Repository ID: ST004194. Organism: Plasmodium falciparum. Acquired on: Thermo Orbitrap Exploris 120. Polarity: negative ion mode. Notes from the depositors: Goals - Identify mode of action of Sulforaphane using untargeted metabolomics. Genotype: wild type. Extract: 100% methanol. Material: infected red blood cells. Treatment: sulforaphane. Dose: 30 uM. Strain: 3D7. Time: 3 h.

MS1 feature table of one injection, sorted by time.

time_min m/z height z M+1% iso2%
12.39 940.641 8.0e4 - - -
12.39 760.717 8.0e4 - - -
12.39 772.711 7.9e4 - - -
12.39 805.699 7.8e4 - - -
12.39 712.746 7.7e4 - - -
12.39 132.868 6.9e4 - - -
12.40 565.048 7.3e5 1 18 -
12.40 323.883 3.2e5 - - -
12.40 690.751 2.3e5 - - -
12.40 860.701 2.2e5 - - -
12.40 617.773 2.0e5 - - -
12.40 743.732 1.9e5 - - -
12.40 125.900 1.5e5 - - -
12.40 882.684 1.5e5 - - -
12.40 606.782 1.4e5 - - -
12.40 722.079 1.4e5 - - -
12.40 792.721 1.3e5 - - -
12.40 700.088 1.3e5 - - -
12.40 935.666 1.2e5 - - -
12.40 818.711 1.2e5 - - -
12.40 308.061 1.1e5 - - -
12.40 812.041 1.1e5 - - -
12.40 754.733 1.1e5 - - -
12.40 955.662 9.5e4 - - -
12.40 719.408 9.3e4 - - -
12.40 91.030 8.4e4 - - -
12.40 774.048 7.3e4 - - -
12.40 825.372 7.3e4 - - -
12.40 900.671 7.1e4 - - -
12.40 710.747 7.1e4 - - -
12.40 93.001 6.7e4 - - -
12.40 794.708 6.6e4 - - -
12.42 396.861 6.4e5 - - -
12.42 555.808 4.8e5 - - -
12.42 988.648 4.8e5 - - -
12.42 776.720 3.5e5 - - -
12.42 482.829 3.4e5 - - -
12.42 429.847 2.9e5 - - -
12.42 723.737 2.4e5 - - -
12.42 806.053 1.2e5 - - -
12.42 790.050 9.2e4 - - -
12.42 343.879 8.9e4 - - -
12.42 796.714 8.7e4 - - -
12.43 449.843 5.2e5 - - -
12.43 588.794 4.1e5 - - -
12.43 757.400 1.7e5 - - -
12.43 966.665 1.6e5 - - -
12.43 829.702 1.4e5 - - -
12.43 725.758 1.1e5 - - -
12.43 934.007 1.1e5 - - -
12.43 828.043 1.1e5 - - -
12.43 871.693 1.0e5 - - -
12.43 912.017 1.0e5 - - -
12.43 748.242 8.9e4 - - -
12.43 228.924 7.9e4 - - -
12.43 556.310 7.8e4 - - -
12.43 695.260 7.5e4 - - -
12.43 575.804 7.5e4 - - -
12.43 801.224 7.3e4 - - -
12.43 793.056 6.9e4 - - -
12.43 402.995 6.8e4 - - -
12.45 641.776 6.1e5 1 13 -
12.45 694.758 4.9e5 - - -
12.45 608.790 3.5e5 - - -
12.45 906.687 2.3e5 - - -
12.45 820.718 2.2e5 - - -
12.45 736.749 1.5e5 - - -
12.45 902.679 1.0e5 - - -
12.45 770.730 9.8e4 - - -
12.45 241.012 8.1e4 - - -
12.45 282.020 7.9e4 - - -
12.45 597.799 7.0e4 - - -
12.46 747.740 4.2e5 - - -
12.46 714.754 4.0e5 - - -
12.46 587.030 3.2e5 1 22 -
12.46 630.785 2.6e5 - - -
12.46 767.734 2.6e5 - - -
12.46 857.376 2.1e5 - - -
12.46 822.053 2.0e5 - - -
12.46 773.402 2.0e5 - - -
12.46 926.682 1.8e5 - - -
12.46 680.768 1.7e5 - - -
12.46 686.757 1.2e5 - - -
12.46 841.374 1.1e5 - - -
12.46 876.695 1.1e5 - - -
12.46 947.338 1.1e5 - - -
12.46 898.684 1.0e5 - - -
12.46 735.409 9.4e4 - - -
12.46 969.330 9.4e4 - - -
12.46 982.660 9.3e4 - - -
12.46 773.736 8.2e4 - - -
12.46 768.237 7.6e4 - - -
12.46 672.776 6.8e4 - - -
12.48 661.772 4.1e5 - - -
12.48 853.705 2.7e5 - - -
12.48 786.733 1.9e5 - - -
12.48 577.803 1.5e5 - - -
12.48 667.437 1.5e5 - - -
12.48 863.364 1.4e5 - - -
12.48 662.274 9.3e4 - - -
